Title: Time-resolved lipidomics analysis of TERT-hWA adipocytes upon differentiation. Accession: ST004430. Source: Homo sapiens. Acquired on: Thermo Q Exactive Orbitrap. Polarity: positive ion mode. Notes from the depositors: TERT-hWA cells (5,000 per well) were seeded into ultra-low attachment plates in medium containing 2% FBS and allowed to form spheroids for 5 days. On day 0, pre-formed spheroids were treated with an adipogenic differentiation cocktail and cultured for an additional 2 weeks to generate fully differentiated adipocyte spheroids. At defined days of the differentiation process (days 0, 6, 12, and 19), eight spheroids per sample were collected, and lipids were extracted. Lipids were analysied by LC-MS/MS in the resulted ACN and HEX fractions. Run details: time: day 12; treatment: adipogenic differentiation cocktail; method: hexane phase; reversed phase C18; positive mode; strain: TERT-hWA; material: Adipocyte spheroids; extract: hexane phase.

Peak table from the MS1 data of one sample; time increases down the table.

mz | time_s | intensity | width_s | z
563.3712 | 509 | 3.1e4 | 41 | -
284.2074 | 509 | 2.1e4 | 19 | -
548.5262 | 512 | 6.8e4 | 16 | -
506.3681 | 512 | 3.1e4 | 44 | -
458.4214 | 512 | 2.1e4 | 27 | -
394.4051 | 515 | 8.4e4 | 11 | -
631.8099 | 515 | 3.1e4 | 92 | -
288.2538 | 515 | 2.6e4 | 38 | -
418.8106 | 515 | 2.2e4 | 22 | -
608.4690 | 517 | 2.1e5 | 11 | 1
506.4008 | 517 | 1.3e5 | 11 | -
404.4107 | 517 | 4.9e4 | 22 | -
368.3895 | 517 | 3.7e4 | 14 | -
316.2487 | 517 | 2.6e4 | 98 | -
432.2817 | 517 | 2.5e4 | 38 | -
1194.8211 | 520 | 2.3e5 | 11 | 1
565.8192 | 520 | 2.4e4 | 41 | -
393.2877 | 520 | 2.4e4 | 41 | -
398.8903 | 520 | 2.1e4 | 35 | -
266.1393 | 523 | 2.7e4 | 79 | -
264.8530 | 523 | 2.5e4 | 38 | -
511.3773 | 526 | 4.5e4 | 30 | -
534.4533 | 526 | 4.4e4 | 38 | -
489.3951 | 526 | 4.1e4 | 33 | -
251.1639 | 526 | 3.4e4 | 279 | -
409.2723 | 526 | 3.3e4 | 156 | -
422.3428 | 528 | 2.1e5 | 11 | 1
383.3316 | 528 | 9.1e4 | 16 | -
481.4740 | 528 | 5.0e4 | 22 | -
662.4794 | 531 | 6.9e4 | 11 | -
494.3344 | 531 | 3.3e4 | 11 | -
633.4722 | 531 | 2.5e4 | 14 | -
460.7841 | 531 | 2.5e4 | 44 | -
350.2180 | 531 | 2.4e4 | 27 | -
285.1314 | 531 | 2.3e4 | 55 | -
479.3948 | 534 | 2.5e4 | 16 | -
563.8223 | 537 | 3.9e4 | 295 | -
259.1236 | 539 | 2.5e4 | 17 | -
324.2020 | 539 | 2.5e4 | 33 | -
260.1942 | 539 | 2.3e4 | 25 | -
924.2719 | 545 | 2.9e5 | 11 | 1
691.4873 | 545 | 3.4e4 | 11 | -
742.7632 | 545 | 3.0e4 | 108 | -
256.8511 | 545 | 3.0e4 | 35 | -
640.8347 | 545 | 2.6e4 | 44 | -
294.2281 | 545 | 2.5e4 | 38 | -
652.4504 | 547 | 2.7e5 | 11 | 1
607.3924 | 547 | 1.3e5 | 11 | 1
624.4189 | 547 | 1.3e5 | 11 | 1
629.3734 | 547 | 8.7e4 | 22 | -
708.5133 | 547 | 3.5e4 | 14 | -
586.4259 | 550 | 2.1e5 | 11 | 1
713.4575 | 550 | 1.5e5 | 43 | 1
504.4997 | 550 | 7.0e4 | 16 | -
533.4187 | 553 | 1.9e5 | 14 | 1
631.4970 | 553 | 1.5e5 | 11 | 1
614.4578 | 553 | 1.5e5 | 11 | 1
674.7754 | 553 | 3.9e4 | 189 | -
365.3462 | 553 | 3.0e4 | 98 | -
575.4083 | 556 | 2.9e5 | 14 | 1
582.5103 | 556 | 1.1e5 | 11 | -
528.4633 | 556 | 7.8e4 | 14 | -
394.3020 | 556 | 4.4e4 | 175 | -
278.2695 | 556 | 3.4e4 | 100 | -
283.1756 | 556 | 3.1e4 | 186 | -
615.4883 | 556 | 3.0e4 | 124 | -
366.2644 | 556 | 2.7e4 | 73 | -
385.2355 | 556 | 2.6e4 | 68 | -
450.3222 | 556 | 2.5e4 | 57 | -
544.4583 | 558 | 1.9e5 | 16 | 1
672.5000 | 558 | 9.9e4 | 11 | 1
788.2333 | 558 | 7.5e4 | 11 | -
269.1364 | 558 | 3.8e4 | 197 | -
659.4855 | 558 | 3.7e4 | 16 | -
375.0671 | 558 | 2.8e4 | 97 | -
647.4232 | 561 | 3.0e5 | 11 | 1
710.4919 | 561 | 1.6e5 | 11 | -
610.4088 | 561 | 1.3e5 | 11 | -
715.4454 | 561 | 1.1e5 | 11 | -
572.4889 | 561 | 9.7e4 | 16 | -
565.3878 | 561 | 5.6e4 | 16 | -
503.4103 | 561 | 3.9e4 | 32 | -
728.2668 | 564 | 8.2e4 | 11 | -
336.1291 | 564 | 6.0e4 | 301 | -
301.9007 | 564 | 5.3e4 | 357 | -
640.5885 | 564 | 4.5e4 | 21 | -
548.4684 | 564 | 4.3e4 | 32 | -
525.3928 | 564 | 3.8e4 | 30 | -
886.7697 | 564 | 3.4e4 | 72 | -
337.2353 | 564 | 2.8e4 | 106 | -
320.2073 | 564 | 2.3e4 | 16 | -
381.3415 | 567 | 3.2e4 | 81 | -
431.2383 | 567 | 2.9e4 | 59 | -
348.9906 | 569 | 3.7e4 | 164 | -
280.0972 | 569 | 2.8e4 | 151 | -
640.8344 | 569 | 2.6e4 | 21 | -
284.9937 | 569 | 2.5e4 | 48 | -
260.1497 | 572 | 2.4e4 | 27 | -
294.2281 | 572 | 2.4e4 | 13 | -
291.8718 | 575 | 3.1e4 | 62 | -
